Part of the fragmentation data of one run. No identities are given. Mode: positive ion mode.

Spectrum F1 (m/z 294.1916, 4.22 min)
97.0623 (10), 99.0215 (12), 101.1044 (34), 113.0465 (8), 121.0481 (6), 122.9842 (33), 131.0225 (15), 141.0809 (6), 171.1449 (5), 181.0811 (29), 193.8211 (4), 203.1133 (4), 213.1419 (5), 220.2076 (23), 231.0196 (100), 236.1757 (15), 237.1747 (5), 249.0695 (35), 257.9917 (6), 259.1703 (4), 276.2036 (84), 277.1331 (14)

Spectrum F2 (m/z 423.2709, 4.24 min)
135.0019 (9), 157.0148 (9), 169.1026 (13), 195.1856 (6), 213.1557 (12), 215.1477 (11), 242.2051 (10), 277.2138 (7), 313.3577 (7), 326.4052 (9), 328.8146 (7), 335.2586 (7), 342.3312 (26), 345.9745 (13), 347.2217 (73), 360.0434 (15), 363.2406 (9), 365.2803 (47), 383.9402 (7), 405.3678 (100), 406.2341 (15), 414.7903 (12)

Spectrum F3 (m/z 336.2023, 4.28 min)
101.1064 (10), 115.0249 (16), 123.0905 (14), 125.0131 (10), 131.0891 (10), 135.1387 (10), 137.1304 (11), 139.1524 (14), 171.1744 (14), 185.2157 (25), 193.1895 (13), 215.2563 (13), 239.1205 (12), 255.3118 (19), 273.2580 (20), 276.1014 (10), 292.3630 (11), 295.2347 (10), 301.2127 (65), 308.0201 (10), 318.3233 (100), 319.3325 (43)

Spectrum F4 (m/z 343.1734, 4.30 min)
122.9890 (17), 136.9977 (12), 138.0653 (8), 181.0954 (5), 183.0391 (6), 195.1159 (23), 197.0732 (6), 211.0148 (15), 237.2481 (6), 240.1734 (13), 243.1286 (6), 251.1871 (5), 255.1400 (100), 269.1522 (23), 283.2103 (4), 297.3127 (6)

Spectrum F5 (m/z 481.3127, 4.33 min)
109.1129 (6), 123.0090 (13), 155.1078 (19), 157.0450 (30), 181.0575 (13), 183.2137 (8), 215.2109 (21), 274.9862 (8), 361.2931 (24), 363.2984 (8), 369.3099 (57), 384.4507 (11), 387.2690 (52), 405.3871 (100), 418.3364 (7), 421.3359 (15), 423.3503 (48), 437.4409 (8), 445.6874 (6), 462.3234 (7), 463.4138 (34), 472.9677 (15)

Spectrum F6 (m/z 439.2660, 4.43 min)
138.0079 (12), 140.1017 (24), 157.0133 (13), 206.0731 (14), 212.8045 (15), 238.1567 (10), 251.0883 (22), 267.1850 (22), 307.3210 (22), 311.3220 (10), 325.2343 (10), 327.0076 (14), 358.3528 (13), 363.3794 (56), 365.3111 (34), 379.3233 (21), 381.1733 (67), 383.1796 (26), 392.3448 (11), 394.3175 (36), 421.3657 (100), 422.4893 (30)

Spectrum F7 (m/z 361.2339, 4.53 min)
95.0888 (19), 137.0542 (67), 151.0242 (20), 153.0094 (31), 155.0787 (53), 179.1349 (16), 181.0596 (43), 195.2287 (16), 197.1811 (41), 211.1488 (34), 213.1351 (100), 255.2669 (61), 269.1646 (67), 271.1855 (97), 273.0419 (20), 287.2180 (90), 298.3497 (25), 316.3275 (90), 319.3503 (18), 327.2756 (15), 329.3591 (40), 343.1726 (59)

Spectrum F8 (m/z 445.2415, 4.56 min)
123.0617 (7), 137.0238 (16), 181.0698 (24), 183.1138 (7), 195.0438 (56), 237.1371 (5), 239.1404 (17), 253.1050 (63), 255.1721 (11), 295.1597 (6), 297.2177 (8), 311.1902 (38), 313.2103 (20), 327.2496 (7), 353.2446 (7), 355.1876 (5), 371.2351 (100), 385.2638 (29), 387.2673 (12), 427.3744 (7), 429.0822 (64), 436.9474 (6)

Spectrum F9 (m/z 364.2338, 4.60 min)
99.0374 (14), 110.9870 (15), 113.0927 (73), 123.1372 (31), 127.0723 (19), 139.0412 (14), 141.0819 (8), 151.0221 (9), 167.2146 (25), 169.1307 (9), 209.1659 (11), 234.2378 (19), 248.2051 (10), 251.2426 (12), 262.2379 (14), 283.2841 (17), 290.2168 (49), 301.3175 (54), 319.2502 (37), 329.2882 (9), 346.3208 (100), 347.4257 (31)

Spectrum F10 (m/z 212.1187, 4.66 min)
77.1016 (6), 130.1088 (8), 140.0095 (7), 148.0966 (13), 152.1214 (13), 153.1652 (9), 156.0940 (4), 166.1023 (24), 169.0582 (14), 175.9942 (13), 180.1876 (11), 194.1800 (100)

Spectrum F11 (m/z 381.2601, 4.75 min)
123.0406 (40), 140.1438 (51), 148.9950 (38), 181.0815 (48), 193.0853 (69), 209.0782 (72), 211.0893 (41), 237.1106 (63), 251.1257 (38), 281.3150 (39), 293.1728 (53), 307.1502 (100), 314.6614 (41), 342.2163 (36), 372.8237 (38), 381.2626 (98)

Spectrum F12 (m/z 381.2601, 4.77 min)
154.9694 (5), 167.1192 (5), 192.9728 (13), 223.0834 (10), 237.0632 (6), 249.1863 (10), 251.1124 (6), 253.2506 (5), 255.1252 (5), 264.2549 (6), 275.1692 (4), 292.2840 (8), 293.2087 (15), 294.0779 (6), 303.3302 (6), 307.2861 (25), 321.2621 (36), 323.1135 (7), 335.3763 (9), 336.3194 (11), 363.3119 (100), 364.2952 (6)

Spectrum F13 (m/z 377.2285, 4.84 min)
102.0010 (10), 109.0518 (10), 111.0123 (9), 123.0243 (9), 124.0313 (9), 169.0938 (11), 195.1359 (16), 253.2393 (12), 255.2573 (9), 256.2122 (12), 271.1211 (12), 280.2200 (15), 284.2800 (9), 296.3034 (10), 314.3203 (37), 317.0886 (12), 319.3141 (26), 320.3587 (29), 332.2791 (22), 345.1978 (24), 359.2833 (100), 360.2696 (16)

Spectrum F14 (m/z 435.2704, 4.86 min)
136.9628 (7), 245.1740 (8), 271.2006 (7), 303.2061 (5), 305.3403 (6), 309.2872 (7), 320.9483 (8), 323.1021 (5), 327.1889 (5), 333.3679 (23), 334.3702 (12), 351.2005 (100), 354.3299 (6), 361.3235 (6), 375.2453 (6), 377.3180 (11), 389.2304 (74), 390.2584 (13), 400.3434 (6), 416.1976 (7), 417.3786 (22), 418.2213 (9)

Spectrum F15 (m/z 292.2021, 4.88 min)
79.0037 (7), 113.1365 (11), 115.0944 (8), 131.0894 (15), 136.1575 (8), 143.1517 (12), 184.0831 (17), 194.0677 (9), 196.1833 (12), 207.0431 (8), 209.1507 (28), 211.0641 (7), 218.1684 (8), 229.2597 (16), 234.2733 (25), 246.1981 (18), 247.1190 (89), 257.0976 (17), 260.2067 (11), 274.3193 (100), 275.2275 (39), 277.1889 (12)

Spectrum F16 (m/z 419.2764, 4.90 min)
181.0613 (35), 195.2092 (64), 197.1944 (57), 211.0652 (36), 227.1849 (38), 253.1270 (35), 255.1919 (31), 267.1176 (51), 271.1519 (50), 275.1904 (39), 287.2614 (44), 288.8349 (40), 293.2057 (55), 329.2546 (31), 335.2770 (32), 345.2698 (92), 356.2015 (45), 371.2303 (31), 374.2585 (41), 385.3822 (47), 387.3046 (46), 401.3201 (100)

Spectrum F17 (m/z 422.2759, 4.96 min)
96.9992 (20), 99.0582 (15), 101.0218 (14), 111.0784 (31), 112.9809 (52), 115.0554 (16), 123.0719 (61), 125.0648 (23), 126.9980 (20), 139.1258 (33), 141.1213 (14), 153.1522 (26), 165.1735 (16), 171.1320 (14), 325.3267 (78), 348.3808 (44), 359.3170 (56), 364.3803 (27), 377.2922 (21), 390.3586 (24), 404.3931 (100), 405.2370 (24)

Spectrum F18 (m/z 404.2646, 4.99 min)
123.0664 (22), 197.1319 (9), 210.1443 (24), 223.9169 (11), 271.2886 (20), 287.2611 (11), 300.1984 (11), 301.3436 (17), 304.2917 (20), 318.9021 (15), 332.2555 (11), 341.3279 (11), 342.3221 (86), 345.2581 (30), 347.3080 (17), 349.6718 (10), 360.3064 (38), 370.4354 (12), 371.2539 (18), 373.2608 (21), 387.3052 (100), 388.3287 (51)

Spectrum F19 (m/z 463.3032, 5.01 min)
171.1717 (30), 172.1582 (25), 195.1692 (14), 197.1128 (13), 257.2878 (14), 267.0217 (12), 295.1830 (12), 299.3488 (14), 305.1887 (17), 317.1830 (11), 343.2666 (16), 369.2528 (21), 382.3456 (16), 389.3594 (13), 400.3795 (15), 403.3811 (27), 405.3943 (42), 413.4395 (10), 431.1472 (18), 445.5195 (100), 446.2257 (85), 455.0738 (14)

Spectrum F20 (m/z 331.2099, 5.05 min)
111.0988 (12), 125.0383 (20), 175.0965 (11), 185.8922 (10), 197.1228 (29), 211.2135 (10), 214.0275 (16), 218.2192 (14), 225.2043 (15), 227.1331 (10), 252.9996 (100), 254.9943 (96), 267.2955 (13), 271.2184 (30), 272.1348 (9), 284.8257 (11), 286.2022 (22), 299.1301 (9), 303.3321 (11), 313.3385 (52), 314.2297 (25), 317.3395 (15)

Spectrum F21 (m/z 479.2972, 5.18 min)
121.1079 (27), 181.1822 (9), 273.1359 (10), 301.2957 (11), 331.2811 (12), 349.3109 (10), 359.2479 (10), 367.2566 (13), 373.4524 (10), 376.2896 (11), 377.7564 (11), 385.3035 (30), 403.3129 (29), 416.3562 (28), 419.3463 (18), 420.7277 (11), 421.4574 (51), 433.4248 (13), 434.2428 (22), 447.4492 (12), 461.4111 (100), 473.4410 (15)

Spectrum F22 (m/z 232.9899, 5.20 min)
111.0758 (22), 123.0859 (7), 135.0901 (17), 137.0940 (4), 139.0744 (4), 149.0124 (19), 157.1725 (4), 163.0726 (4), 171.0849 (74), 176.2277 (10), 177.1337 (7), 187.1490 (44), 191.1035 (24), 205.1078 (100), 215.1393 (85)

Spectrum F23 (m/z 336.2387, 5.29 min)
99.0832 (4), 113.0634 (14), 123.0244 (10), 125.0127 (13), 127.1418 (4), 131.0666 (7), 137.1183 (6), 139.1339 (13), 199.9226 (5), 219.1715 (4), 246.1905 (4), 260.2144 (5), 262.2802 (33), 263.3038 (4), 273.2617 (94), 276.2462 (10), 291.3247 (7), 300.2527 (14), 301.1297 (13), 318.3323 (100), 319.1969 (29), 321.3117 (6)

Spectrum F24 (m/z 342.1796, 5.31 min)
88.1099 (9), 181.1906 (14), 193.1011 (11), 197.1729 (8), 203.2611 (4), 208.0705 (4), 210.1346 (7), 218.1773 (9), 241.1938 (5), 279.2090 (14), 281.2803 (5), 282.1586 (9), 296.2021 (6), 297.2486 (63), 298.3470 (10), 300.2936 (15), 306.9903 (35), 308.2180 (6), 314.3692 (5), 324.3712 (100)

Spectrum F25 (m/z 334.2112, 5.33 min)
97.0560 (5), 112.9966 (16), 127.0707 (6), 165.1127 (5), 171.1213 (7), 187.1162 (17), 236.2868 (4), 251.1812 (8), 260.2404 (12), 261.2950 (7), 271.2284 (10), 299.2332 (4), 316.3546 (100), 317.2494 (27), 318.0298 (4)

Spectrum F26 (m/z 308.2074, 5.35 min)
99.0433 (7), 101.0123 (16), 135.0726 (6), 154.0739 (5), 155.1261 (5), 168.0379 (4), 208.0849 (5), 233.2046 (4), 249.1550 (5), 250.1294 (5), 258.2528 (5), 262.9608 (18), 272.1064 (7), 273.2365 (9), 276.2065 (13), 281.1158 (5), 290.3478 (71), 291.1552 (100)

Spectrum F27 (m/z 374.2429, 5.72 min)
88.0797 (12), 113.0269 (11), 123.0840 (10), 133.0804 (10), 146.1158 (10), 225.1541 (10), 233.2083 (10), 253.1644 (16), 267.2472 (14), 289.9740 (14), 291.2409 (50), 292.2026 (12), 293.3091 (20), 300.2981 (18), 309.3065 (10), 311.2604 (97), 318.3844 (16), 329.2887 (52), 339.3455 (17), 356.2626 (90), 357.2691 (100), 358.1276 (31)

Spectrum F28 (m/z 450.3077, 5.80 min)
107.0782 (5), 113.1002 (5), 123.0452 (15), 253.2301 (5), 265.1884 (6), 278.2126 (7), 292.3509 (12), 353.4087 (10), 356.3678 (10), 363.4018 (12), 369.2457 (19), 374.4216 (15), 386.6555 (6), 387.4686 (33), 390.3269 (8), 391.4580 (14), 392.4145 (100), 405.3494 (30), 415.3713 (11), 432.3293 (29), 433.3047 (16), 441.9132 (8)

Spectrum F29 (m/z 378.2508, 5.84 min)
277.1553 (4), 292.2025 (36), 332.2340 (8), 360.2284 (100)

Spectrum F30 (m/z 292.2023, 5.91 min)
123.0294 (10), 149.0236 (7), 163.1084 (6), 205.0190 (6), 207.0311 (6), 208.0927 (14), 209.1009 (40), 210.1825 (9), 215.0311 (10), 229.1596 (6), 232.1355 (16), 236.9402 (6), 247.1982 (14), 249.1110 (9), 255.1535 (6), 256.2794 (12), 257.1079 (12), 260.1560 (5), 264.2131 (7), 265.2581 (11), 274.1479 (100), 275.2736 (33)

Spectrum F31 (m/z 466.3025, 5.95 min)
123.0184 (7), 155.1297 (6), 156.9859 (17), 230.1096 (7), 254.8500 (8), 273.1516 (9), 292.2988 (7), 321.1805 (8), 365.4425 (9), 369.3319 (12), 372.2676 (10), 378.4198 (9), 384.2524 (7), 385.3843 (13), 392.4474 (15), 393.3512 (29), 406.2131 (29), 408.3660 (72), 419.3475 (75), 421.3221 (34), 448.3654 (91), 449.3796 (100)

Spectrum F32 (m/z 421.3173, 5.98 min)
88.0890 (33), 138.0723 (5), 291.3397 (5), 319.2950 (6), 333.3041 (9), 334.3409 (13), 348.2191 (15), 358.3646 (5), 361.3226 (14), 363.3262 (11), 375.3660 (5), 376.3849 (100), 386.2426 (25), 389.3412 (11), 403.4544 (43), 404.2686 (28), 408.3393 (5)

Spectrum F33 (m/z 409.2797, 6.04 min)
260.1522 (32), 261.1557 (65), 277.1407 (7), 291.1940 (11), 292.2016 (81), 293.2053 (48), 333.2386 (15), 335.1832 (10), 346.2030 (5), 349.2014 (6), 361.2335 (16), 362.2395 (100), 373.2318 (6), 392.2556 (9)

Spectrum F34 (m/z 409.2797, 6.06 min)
292.2065 (13), 293.2059 (36), 333.2848 (10), 361.2638 (5), 364.3077 (7), 391.3022 (9), 392.3169 (100)

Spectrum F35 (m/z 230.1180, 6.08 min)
84.9040 (5), 111.0070 (6), 114.1008 (6), 153.8218 (4), 173.1086 (10), 174.0077 (10), 177.1103 (9), 184.1653 (8), 189.0215 (9), 195.1408 (22), 198.1778 (19), 211.1194 (5), 212.1747 (58), 213.1898 (100)

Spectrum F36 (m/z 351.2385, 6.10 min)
101.0784 (94), 117.0770 (9), 175.1496 (9), 179.1713 (9), 217.1709 (29), 219.2154 (11), 250.2249 (11), 263.2340 (15), 267.2489 (16), 269.0931 (8), 275.2452 (16), 277.2555 (10), 291.2756 (28), 293.2900 (19), 305.2685 (16), 306.3550 (10), 307.2306 (7), 309.3721 (15), 315.2702 (14), 320.1667 (9), 333.2778 (100), 334.2545 (51)

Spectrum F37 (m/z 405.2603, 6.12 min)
99.0823 (6), 121.0884 (4), 123.1201 (7), 153.0712 (7), 271.2195 (4), 276.2560 (7), 292.2782 (9), 304.2118 (100), 318.2895 (5), 322.3018 (8), 328.2130 (6), 329.3427 (4), 332.4055 (4), 343.2397 (12), 346.1228 (11), 349.3264 (5), 361.3281 (10), 362.3358 (5), 370.2990 (16), 378.0734 (5), 388.3543 (48), 389.3067 (14)

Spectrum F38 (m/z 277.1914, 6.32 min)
139.1081 (5), 149.1189 (12), 155.0984 (7), 165.1699 (7), 167.0245 (5), 177.1213 (6), 181.2113 (7), 194.2271 (5), 201.1430 (6), 203.1286 (34), 205.1793 (36), 207.0898 (6), 209.1420 (8), 217.1270 (17), 219.1862 (12), 221.2004 (36), 231.0056 (11), 235.1636 (16), 241.2412 (6), 249.2590 (5), 259.2211 (100), 260.2499 (6)

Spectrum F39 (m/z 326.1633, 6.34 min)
138.0985 (11), 207.1465 (19), 223.1823 (14), 234.2185 (11), 243.1491 (94), 247.2843 (11), 251.0306 (19), 252.2225 (11), 253.2267 (9), 266.1752 (12), 267.3326 (35), 268.1937 (35), 280.0591 (30), 281.2229 (54), 282.2700 (11), 284.7905 (21), 291.3560 (40), 294.1871 (19), 298.3201 (22), 308.2272 (100), 309.2469 (65), 311.2815 (9)

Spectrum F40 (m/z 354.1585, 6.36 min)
103.0544 (66), 163.0519 (10), 175.0770 (26), 219.1329 (9), 245.1055 (10), 252.2992 (9), 267.0372 (20), 276.2260 (11), 278.2522 (17), 293.2777 (10), 294.2104 (24), 296.3604 (40), 298.1973 (18), 302.2110 (11), 312.2995 (16), 318.3265 (24), 319.6798 (8), 322.2888 (13), 335.3101 (12), 336.3469 (100), 337.3039 (50), 345.8511 (16)

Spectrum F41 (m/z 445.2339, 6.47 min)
239.1853 (5), 253.1696 (7), 255.1609 (9), 313.2820 (5), 329.2500 (14), 356.2671 (7), 371.3348 (5), 377.4163 (5), 385.4045 (6), 427.3394 (15), 428.2727 (9), 429.1693 (100), 429.7790 (5)

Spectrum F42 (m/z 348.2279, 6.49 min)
151.0041 (5), 244.1462 (5), 264.1992 (15), 265.2582 (24), 274.1786 (8), 275.2789 (9), 285.2069 (5), 288.3032 (7), 289.2837 (4), 290.1569 (8), 292.2880 (13), 293.2252 (7), 303.1809 (9), 312.3659 (5), 319.1984 (5), 330.3745 (100)

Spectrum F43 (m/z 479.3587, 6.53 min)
388.3935 (7), 392.2641 (16), 403.3806 (5), 416.3566 (4), 419.1489 (5), 421.3434 (8), 434.3293 (18), 444.3989 (13), 461.4221 (22), 462.3596 (100)

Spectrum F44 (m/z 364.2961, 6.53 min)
140.1436 (32), 224.1882 (12), 226.8271 (5), 247.8936 (4), 280.0620 (7), 284.8727 (5), 293.2063 (10), 318.1806 (8), 346.2497 (100)

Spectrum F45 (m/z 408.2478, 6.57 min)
292.1505 (100), 332.2267 (25), 360.2384 (13), 361.2504 (6), 363.2555 (5)

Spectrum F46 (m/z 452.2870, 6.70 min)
376.4355 (7), 388.3969 (23), 389.3292 (100), 392.2232 (5), 394.2809 (4), 407.3341 (21), 416.3909 (6), 417.4609 (12), 434.3635 (22), 435.4228 (24), 443.1673 (8), 444.1897 (5)

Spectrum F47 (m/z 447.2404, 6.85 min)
141.0400 (7), 289.2139 (13), 314.2332 (5), 345.3248 (9), 360.3401 (12), 362.1821 (4), 387.1876 (7), 389.2725 (4), 402.2620 (100), 403.0326 (5), 412.3964 (4), 428.6807 (5), 429.3933 (8), 430.2880 (10), 431.2071 (28)

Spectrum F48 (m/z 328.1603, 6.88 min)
154.0984 (8), 181.1208 (7), 195.9344 (8), 199.1578 (11), 203.2045 (6), 243.1685 (14), 244.2509 (10), 245.1533 (36), 250.9335 (8), 252.0450 (22), 253.1348 (28), 254.2447 (18), 282.2988 (7), 283.2199 (15), 288.1349 (5), 292.2992 (18), 293.3227 (27), 299.2783 (5), 310.2825 (100), 311.3370 (73), 312.3077 (4)

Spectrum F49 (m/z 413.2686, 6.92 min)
88.0704 (100), 209.0387 (4), 223.2130 (9), 237.2051 (8), 255.2813 (21), 265.1604 (6), 278.2470 (5), 279.1636 (6), 281.3243 (9), 311.2763 (4), 313.3691 (5), 325.3380 (7), 326.2691 (19), 339.3396 (10), 350.3092 (10), 353.2791 (29), 355.2171 (12), 368.3077 (25), 381.2886 (9), 395.4552 (31), 396.3171 (13)

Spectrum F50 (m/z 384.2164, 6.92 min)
150.9039 (92), 178.7842 (100), 329.8669 (88), 332.6947 (98)

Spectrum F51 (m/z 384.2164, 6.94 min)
103.1173 (14), 133.1645 (8), 181.0834 (10), 213.2512 (7), 214.0558 (7), 233.0414 (9), 239.2803 (8), 261.2669 (7), 270.3069 (12), 283.0772 (41), 293.2473 (7), 308.2081 (7), 310.3316 (12), 321.2929 (24), 325.9327 (19), 328.1164 (8), 331.3103 (15), 338.3546 (7), 339.3368 (52), 348.2957 (8), 366.2253 (100), 367.3816 (71)

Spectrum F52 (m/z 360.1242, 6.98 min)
277.1846 (13), 297.1307 (5), 315.3549 (4), 342.2751 (100), 343.2827 (13)

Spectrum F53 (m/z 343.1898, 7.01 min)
98.9842 (13), 105.0334 (9), 143.0107 (40), 149.0600 (10), 181.0857 (11), 187.1602 (7), 195.1371 (17), 199.0734 (17), 221.0816 (24), 240.2327 (100), 243.0996 (53), 255.1197 (13), 262.8873 (12), 312.8169 (8), 325.1429 (14)

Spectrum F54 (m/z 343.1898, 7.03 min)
199.0828 (14), 220.8441 (7), 225.1877 (9), 239.2896 (5), 240.2332 (42), 243.1323 (100), 265.0977 (4), 269.1552 (6), 281.1493 (13), 283.1258 (10), 287.3021 (6), 299.2771 (13), 313.0987 (7), 325.2152 (24), 326.1242 (15)

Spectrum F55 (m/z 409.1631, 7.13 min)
210.2151 (9), 224.1006 (9), 251.2729 (14), 265.0956 (10), 272.1101 (12), 274.1996 (14), 290.2259 (9), 307.2321 (21), 309.0977 (11), 325.0286 (12), 349.2720 (9), 351.2262 (9), 352.3449 (19), 362.4407 (9), 363.1445 (16), 364.4384 (19), 365.2115 (52), 374.1902 (15), 375.3208 (12), 378.2560 (11), 392.4002 (100), 393.3421 (42)

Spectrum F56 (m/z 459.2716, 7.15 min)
177.1666 (25), 189.1059 (18), 255.1354 (15), 267.1850 (15), 271.3147 (15), 297.0208 (16), 310.2848 (18), 327.2105 (27), 353.2629 (19), 355.3638 (17), 357.3229 (26), 375.2194 (23), 385.2874 (43), 399.2907 (39), 401.3280 (49), 403.2471 (100), 414.3131 (18), 417.9340 (31), 423.2701 (17), 427.3812 (18), 441.4208 (63), 442.3271 (62)

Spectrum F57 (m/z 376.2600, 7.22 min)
209.1327 (8), 275.2474 (4), 292.3270 (5), 293.1959 (100), 302.2003 (45), 320.3567 (12), 357.6575 (6), 358.2776 (77)

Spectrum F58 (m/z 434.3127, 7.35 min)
376.3229 (100), 387.4116 (5), 388.3238 (24), 389.3041 (31), 416.2683 (6)

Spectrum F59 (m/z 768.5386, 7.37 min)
175.0209 (5), 193.1053 (8), 376.3224 (100), 381.3167 (18), 392.3591 (24), 393.3228 (100), 432.2147 (4), 507.3581 (14), 527.3737 (7), 607.9436 (26), 624.1378 (15), 647.6163 (15), 652.8770 (8), 671.1136 (4), 697.3971 (4), 709.5270 (11), 726.7882 (14), 734.5450 (7), 740.1129 (9), 750.3050 (42), 751.6020 (96)

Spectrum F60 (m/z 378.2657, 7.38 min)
209.1233 (7), 210.1420 (8), 293.2774 (38), 294.2539 (100), 295.2460 (7), 302.2607 (13), 303.2542 (60), 359.3324 (76), 360.3326 (7)

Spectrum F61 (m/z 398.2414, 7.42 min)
255.2890 (4), 326.2566 (9), 338.3540 (10), 362.3347 (8), 372.1721 (5), 380.3758 (100), 381.4024 (27)

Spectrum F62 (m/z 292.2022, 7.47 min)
209.1465 (100), 210.1339 (32), 218.2356 (7), 219.1119 (10), 273.2741 (5), 274.2905 (45), 275.2240 (21)

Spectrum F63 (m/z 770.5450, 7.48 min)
245.1620 (16), 333.3669 (7), 368.1400 (7), 371.2465 (13), 375.2744 (10), 377.2848 (10), 394.4360 (11), 395.2873 (75), 400.3386 (16), 430.2915 (13), 501.1666 (8), 563.7346 (15), 674.1216 (11), 685.3452 (9), 707.8821 (17), 710.5245 (21), 711.9395 (12), 717.5190 (39), 745.4048 (6), 752.7692 (50), 753.6426 (100), 770.5480 (40)

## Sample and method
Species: Homo sapiens
Instrument: LTQ Orbitrap Velos
Study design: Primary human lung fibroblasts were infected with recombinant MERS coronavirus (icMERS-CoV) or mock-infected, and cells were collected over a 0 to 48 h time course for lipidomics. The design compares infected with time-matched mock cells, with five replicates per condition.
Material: primary lung fibroblasts
Time: 0 h
Treatment: mock infection (no virus)
Method: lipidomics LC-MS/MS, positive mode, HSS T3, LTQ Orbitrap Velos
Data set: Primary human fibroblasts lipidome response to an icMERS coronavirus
